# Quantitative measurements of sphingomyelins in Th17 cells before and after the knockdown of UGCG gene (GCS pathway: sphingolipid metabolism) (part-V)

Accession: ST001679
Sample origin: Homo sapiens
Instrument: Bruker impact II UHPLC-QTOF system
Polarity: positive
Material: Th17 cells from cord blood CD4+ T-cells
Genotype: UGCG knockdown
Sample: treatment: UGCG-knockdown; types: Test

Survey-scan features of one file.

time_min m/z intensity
5.77 804.546 5.8e3
5.77 844.486 4.1e3
5.77 788.622 4.0e3
5.77 564.435 3.8e3
5.77 834.595 2.9e3
5.77 590.450 2.4e3
5.77 872.533 1.3e3
5.77 421.283 1.2e3
5.77 742.570 1.1e3
5.77 872.501 9.9e2
5.77 678.538 8.7e2
5.77 411.380 8.3e2
5.77 441.294 8.1e2
5.78 548.461 4.1e3
5.78 526.479 3.9e3
5.78 804.606 3.5e3
5.78 666.599 3.3e3
5.78 574.477 3.2e3
5.78 653.546 1.6e3
5.78 790.571 1.5e3
5.78 870.501 1.5e3
5.78 872.120 1.3e3
5.78 549.483 2.7e3
5.78 750.559 2.5e3
5.78 523.468 2.4e3
5.78 672.492 1.2e3
5.78 894.133 1.1e3
5.78 702.502 1.1e3
5.78 672.522 7.8e2
5.78 676.487 7.6e2
5.79 716.554 4.8e3
5.79 552.495 2.6e3
5.79 842.387 2.4e3
5.79 896.435 2.2e3
5.79 904.444 1.8e3
5.79 688.487 1.3e3
5.79 749.525 1.1e3
5.79 703.508 1.0e3
5.79 589.515 1.0e3
5.79 811.523 9.4e2
5.79 576.406 9.4e2
5.79 692.614 8.2e2
5.80 852.420 4.9e3
5.80 734.493 4.3e3
5.80 404.386 2.7e3
5.80 386.375 2.6e3
5.80 878.381 2.1e3
5.80 876.381 1.9e3
5.80 879.436 1.9e3
5.80 691.569 1.9e3
5.80 706.260 1.6e3
5.80 707.311 1.2e3
5.80 707.059 1.1e3
5.80 928.411 8.4e2
5.81 706.736 4.7e3
5.81 729.017 3.6e3
5.81 826.506 3.4e3
5.81 908.480 2.2e3
5.81 855.479 2.1e3
5.81 868.351 1.4e3
5.81 706.136 1.4e3
5.81 706.232 1.3e3
5.81 871.618 1.3e3
5.81 790.597 1.2e3
5.81 1000.459 9.4e2
5.81 738.535 8.6e2
5.81 910.545 8.6e2
5.81 883.523 8.0e2
5.81 777.577 7.9e2
5.81 733.895 7.8e2
5.82 755.034 5.9e3
5.82 884.600 5.1e3
5.82 732.754 4.1e3
5.82 520.505 2.7e3
5.82 768.041 2.5e3
5.82 760.508 2.1e3
5.82 732.280 2.0e3
5.82 538.516 2.0e3
5.82 836.533 1.9e3
5.82 826.413 1.8e3
5.82 829.463 1.8e3
5.82 706.871 1.7e3
5.82 854.479 1.6e3
5.82 733.373 1.6e3
5.82 706.183 1.5e3
5.82 764.586 1.4e3
5.82 827.470 1.4e3
5.82 733.025 1.3e3
5.82 707.340 1.3e3
5.82 706.090 1.1e3
5.82 900.572 1.1e3
5.82 733.845 1.1e3
5.82 732.042 1.1e3
5.82 732.088 1.1e3
5.82 734.416 1.0e3
5.82 707.095 1.0e3
5.82 841.470 1.0e3
5.82 866.353 1.0e3
5.82 815.457 9.7e2
5.82 1026.476 8.7e2
